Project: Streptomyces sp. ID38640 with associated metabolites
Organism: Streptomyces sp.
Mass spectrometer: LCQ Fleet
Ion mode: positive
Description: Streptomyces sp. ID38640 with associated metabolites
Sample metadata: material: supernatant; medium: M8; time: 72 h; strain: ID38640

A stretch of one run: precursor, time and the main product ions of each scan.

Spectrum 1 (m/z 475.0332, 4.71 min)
249.100 100
342.241 11
401.294 10
380.841 9
411.102 9
457.180 6
257.986 5

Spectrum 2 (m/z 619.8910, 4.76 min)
444.055 100
486.975 33
513.905 33
469.070 27
320.075 26
602.041 16
327.129 12
319.322 11
244.111 9
536.252 5

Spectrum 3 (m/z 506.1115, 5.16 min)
421.876 100
488.142 35
451.968 28
487.194 20
389.781 13
469.996 10
469.051 8
358.098 5
461.420 4
403.176 4
236.247 4

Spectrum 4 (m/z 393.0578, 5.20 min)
245.964 100
374.944 56
357.368 32
228.049 14
376.129 13
263.979 7
218.077 6
228.929 5
148.957 5
310.033 5
321.761 5
350.073 4

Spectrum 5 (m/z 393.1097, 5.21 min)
245.972 100
375.051 55
228.881 13
227.930 6
310.888 6
272.818 5
217.945 5
356.892 4

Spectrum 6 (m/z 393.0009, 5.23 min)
245.998 100
375.180 71
374.407 20
376.178 16
228.860 16
356.827 6
357.828 6
272.942 5

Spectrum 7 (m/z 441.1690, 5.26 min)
405.142 100
423.043 60
357.201 14
365.156 7
361.372 7

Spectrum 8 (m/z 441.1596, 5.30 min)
405.175 100
423.097 57
422.237 10
357.339 10
359.931 6
310.179 5

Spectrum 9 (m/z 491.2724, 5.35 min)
473.058 100
406.980 83
437.225 35
358.166 8
231.013 8
229.970 7
321.930 7
385.815 6
376.293 5
455.074 4
214.081 4
343.896 4

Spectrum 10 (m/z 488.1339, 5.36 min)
470.103 100
452.195 84
404.256 51
434.033 20
415.968 11
329.017 11
357.217 8
339.337 6
456.120 5
351.062 4

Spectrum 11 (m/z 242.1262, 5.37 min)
225.072 100
224.020 41
136.934 23
106.006 5

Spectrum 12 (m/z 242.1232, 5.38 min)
225.150 100
224.078 45
137.079 22
88.036 12
195.838 5
197.065 4

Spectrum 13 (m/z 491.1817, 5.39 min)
472.996 100
407.220 71
436.999 32
454.551 20
375.939 17
455.252 9
356.814 9
340.348 8
428.032 6
292.035 6
456.122 6
288.786 6
357.688 6
360.029 5
329.155 5
168.164 4

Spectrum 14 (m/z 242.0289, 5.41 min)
225.067 100
136.948 97
224.072 92
195.830 46
88.054 34
105.905 25
168.875 6
197.089 6
223.023 4

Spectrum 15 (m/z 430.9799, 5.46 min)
316.050 100
297.959 29
413.090 20
385.089 19
280.960 18
394.995 14
253.204 12
214.115 8
280.170 5

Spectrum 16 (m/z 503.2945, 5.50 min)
319.142 100
385.338 70
201.152 52
422.855 51
481.550 50
403.243 45
284.893 35
267.205 33
199.175 30
185.116 25
219.165 24
494.475 23
242.307 17
339.134 11
211.204 11
257.224 10
303.088 10
441.459 10
484.992 4

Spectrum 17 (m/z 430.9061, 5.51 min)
316.105 100
413.028 32
170.965 22
271.010 19
198.932 15
412.073 15
283.228 13
211.896 11
162.138 7
253.077 7
150.179 7
298.290 6
217.212 4

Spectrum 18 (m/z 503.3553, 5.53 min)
319.118 100
267.126 81
201.171 58
385.222 51
401.257 42
485.242 25
165.085 23
387.406 17
432.050 15
303.243 13
436.078 11
258.135 10
294.850 8
168.001 7
242.102 6
402.103 6
266.160 4
330.168 4

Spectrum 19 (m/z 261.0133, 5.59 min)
243.109 100
160.935 17
197.093 11
200.994 10
154.141 5

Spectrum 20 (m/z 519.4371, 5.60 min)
319.254 100
501.100 66
201.153 65
401.177 50
482.728 19
283.120 17
435.256 12
509.791 8
377.006 7
402.084 6
404.122 5
305.886 4
384.841 4
154.082 4

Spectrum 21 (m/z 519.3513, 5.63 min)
319.279 100
201.103 79
401.218 49
435.171 8
384.899 6
164.932 6
154.063 5
165.928 5
283.210 4

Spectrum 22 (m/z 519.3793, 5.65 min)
319.212 100
201.061 73
401.208 67
283.211 6
501.267 5
165.147 5

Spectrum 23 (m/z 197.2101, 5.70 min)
169.108 100
140.954 26
69.958 18
124.088 12
151.917 8
180.135 8
153.071 5

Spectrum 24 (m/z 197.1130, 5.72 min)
169.098 100
124.025 84
70.049 48
179.899 20
140.995 18
151.957 9

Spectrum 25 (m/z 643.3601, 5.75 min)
543.365 100
508.450 25
525.271 22
626.469 14
581.556 12
625.340 10
490.426 7

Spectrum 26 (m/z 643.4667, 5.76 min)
543.360 100
508.413 37
525.302 35
581.532 14
425.385 10
626.410 10
490.452 8
625.460 7
497.378 7
544.652 7
443.393 5
426.434 5
507.315 5
526.338 4
608.161 4

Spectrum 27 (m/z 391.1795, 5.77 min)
355.134 100
373.004 58
307.268 24

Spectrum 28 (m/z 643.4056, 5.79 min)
543.367 100
508.448 39
525.473 25
625.307 20
581.269 15
490.376 11
626.456 11
425.213 9
443.446 8
590.267 8
507.352 4

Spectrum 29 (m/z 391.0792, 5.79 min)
355.192 100
373.141 52
307.053 20
372.193 9

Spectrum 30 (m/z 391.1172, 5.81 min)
355.164 100
373.121 39
307.259 21
372.457 8

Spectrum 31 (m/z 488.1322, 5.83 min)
452.174 100
404.039 31
470.146 19
434.228 11
420.801 8
469.178 7
372.171 7
457.478 5
397.176 5

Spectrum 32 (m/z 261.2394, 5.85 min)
136.043 100
155.071 22
225.020 18
233.223 17
146.915 14
131.914 12
244.265 12
202.208 8
218.832 7
137.166 7
119.004 6
115.137 4
188.236 4

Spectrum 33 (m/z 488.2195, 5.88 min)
452.232 100
470.155 59
404.171 27
434.095 19
481.843 10
335.977 8
326.195 8
479.272 5
339.138 4

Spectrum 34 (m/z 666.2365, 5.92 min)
660.271 100
609.180 80
656.324 68
561.337 50
465.215 42
655.368 38
661.394 31
657.008 29
468.946 29
648.907 27
603.159 27
605.995 23
537.413 23
330.157 23
647.960 22
454.764 21
615.947 17
401.226 17
391.859 15
475.918 14
466.543 13
265.019 12
611.880 11
631.526 10
642.265 10
559.812 10
485.116 10

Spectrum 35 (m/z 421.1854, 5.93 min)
241.135 100
259.223 61
211.140 59
181.900 6

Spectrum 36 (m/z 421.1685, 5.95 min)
241.122 100
259.101 80
211.111 55
183.196 11
403.184 7
211.924 6

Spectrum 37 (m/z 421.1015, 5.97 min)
241.048 100
259.090 49
211.080 31
223.095 6
403.289 5
182.117 4

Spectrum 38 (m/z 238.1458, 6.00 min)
179.132 100
221.056 17
193.015 14

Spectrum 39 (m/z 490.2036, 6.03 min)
472.116 100
406.103 76
454.296 21
405.256 19
436.177 19
357.045 16
453.271 14
375.055 11
347.368 9
320.687 6
361.357 6
471.005 5

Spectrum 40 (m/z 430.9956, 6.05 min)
315.775 100
297.952 89
413.079 35
271.041 25
252.779 18
422.199 18
228.907 13
270.256 11
356.125 7
411.699 7
298.772 5
202.938 5

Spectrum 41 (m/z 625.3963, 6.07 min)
607.481 100
562.500 95
508.378 72
491.329 61
589.402 61
509.348 57
581.551 53
481.312 44
490.240 41
552.409 33
590.415 30
408.312 25
572.448 24
525.237 16
495.691 15
571.414 15
506.445 14
553.618 14
579.443 12
473.487 12
407.363 12
496.341 11
354.173 11
472.437 10
563.526 10
488.288 10
510.375 10
379.932 9

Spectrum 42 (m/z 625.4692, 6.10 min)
562.409 100
607.479 95
508.371 60
491.450 49
590.402 47
589.440 35
581.419 25
490.493 23
572.363 22
509.421 20
481.337 19
552.416 15
407.376 15
571.361 15
525.525 14
579.505 14
507.290 12
408.364 12
506.370 8
527.432 8
425.374 8
608.532 7
496.397 6
591.424 6
561.801 6
424.671 6
563.322 6
364.308 6

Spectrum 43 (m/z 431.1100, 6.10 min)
316.013 100
297.833 38
287.975 17
413.234 6
270.260 5
285.980 5
252.983 4
229.048 4

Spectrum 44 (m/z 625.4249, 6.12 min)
562.442 100
508.334 80
607.386 79
491.444 69
589.484 46
590.343 46
481.298 34
552.389 29
581.433 28
408.246 25
509.472 24
489.592 15
563.439 15
571.578 14
407.082 12
553.353 12
572.467 12
394.355 10
490.485 10
566.367 10
425.410 9
463.400 8
579.284 8
446.309 8
350.163 7
364.442 6
495.285 6
369.334 6

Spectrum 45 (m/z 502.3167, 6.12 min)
484.219 100
401.219 63
201.063 19

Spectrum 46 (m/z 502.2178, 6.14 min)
484.257 100
401.222 44
201.091 14
166.188 5

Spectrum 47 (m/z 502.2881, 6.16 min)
484.295 100
401.239 66
201.068 16
166.070 6
283.033 4
319.239 4

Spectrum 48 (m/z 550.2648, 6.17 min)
435.052 100
417.031 91
389.171 30
407.294 19
304.259 15
532.392 12
322.248 9
235.126 8
418.377 8
305.311 6
540.475 5
531.702 4

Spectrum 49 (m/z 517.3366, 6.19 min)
201.085 100
319.255 73
484.294 59
401.177 37
316.047 24
166.139 19
180.958 11
317.191 8
283.073 8
498.858 8
398.321 8
499.840 6
350.326 5
362.314 4

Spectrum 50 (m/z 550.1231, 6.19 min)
435.121 100
417.113 50
407.102 19
389.091 14
322.183 10
304.129 9
235.074 6

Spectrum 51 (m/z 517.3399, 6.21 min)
319.205 100
316.103 89
201.132 86
484.296 48
401.217 42
283.126 36
317.186 24
219.144 22
181.095 13
398.941 11
508.238 10
432.876 9
166.150 9
498.205 5
318.157 5
